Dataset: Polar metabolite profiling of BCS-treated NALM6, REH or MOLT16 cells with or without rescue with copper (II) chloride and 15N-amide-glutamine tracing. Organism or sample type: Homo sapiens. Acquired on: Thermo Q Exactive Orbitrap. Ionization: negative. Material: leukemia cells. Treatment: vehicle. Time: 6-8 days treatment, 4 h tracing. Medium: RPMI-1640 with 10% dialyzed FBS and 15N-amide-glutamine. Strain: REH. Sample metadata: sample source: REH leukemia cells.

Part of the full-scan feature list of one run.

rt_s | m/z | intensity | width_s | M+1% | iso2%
493 | 83.014 | 4.0e5 | 6 | - | -
493 | 367.069 | 3.9e5 | 9 | - | -
493 | 201.042 | 3.9e5 | 6 | - | -
493 | 307.066 | 3.4e5 | 9 | - | -
493 | 166.016 | 2.6e5 | 6 | - | -
493 | 127.005 | 2.4e5 | 7 | - | -
493 | 233.031 | 2.2e5 | 5 | - | -
493 | 398.966 | 2.1e5 | 4 | - | -
493 | 276.041 | 2.1e5 | 9 | - | -
493 | 248.047 | 1.8e5 | 6 | - | -
493 | 366.073 | 1.7e5 | 5 | - | -
493 | 239.004 | 1.6e5 | 6 | - | -
494 | 261.062 | 1.7e6 | 9 | - | -
494 | 365.085 | 8.0e5 | 6 | - | -
494 | 402.992 | 1.8e5 | 7 | - | -
494 | 202.056 | 6.8e5 | 7 | - | -
494 | 212.076 | 5.8e5 | 6 | - | -
494 | 171.031 | 5.3e5 | 6 | - | -
494 | 246.063 | 2.7e5 | 4 | - | -
494 | 403.556 | 2.6e5 | 7 | - | -
494 | 377.035 | 2.3e5 | 4 | 28 | 21
494 | 426.955 | 2.1e5 | 9 | - | -
494 | 346.078 | 2.0e5 | 9 | - | -
494 | 258.024 | 1.7e5 | 4 | - | -
495 | 349.040 | 1.5e6 | 6 | 15 | 12
495 | 365.054 | 5.8e5 | 7 | - | -
495 | 345.075 | 2.8e5 | 7 | - | -
495 | 351.055 | 2.5e5 | 7 | - | -
496 | 308.067 | 2.5e6 | 6 | - | -
496 | 363.038 | 2.5e6 | 9 | 9 | -
496 | 320.999 | 2.1e6 | 6 | 9 | 20
496 | 291.054 | 1.7e6 | 4 | 9 | 15
496 | 307.990 | 1.6e6 | 9 | 14 | -
496 | 341.019 | 1.6e6 | 6 | 9 | -
496 | 339.074 | 1.6e6 | 7 | - | -
496 | 369.014 | 1.4e6 | 6 | 13 | -
496 | 276.988 | 1.4e6 | 4 | - | -
496 | 381.049 | 1.3e6 | 9 | 19 | -
496 | 316.991 | 1.2e6 | 6 | 17 | -
496 | 262.062 | 8.6e5 | 4 | - | -
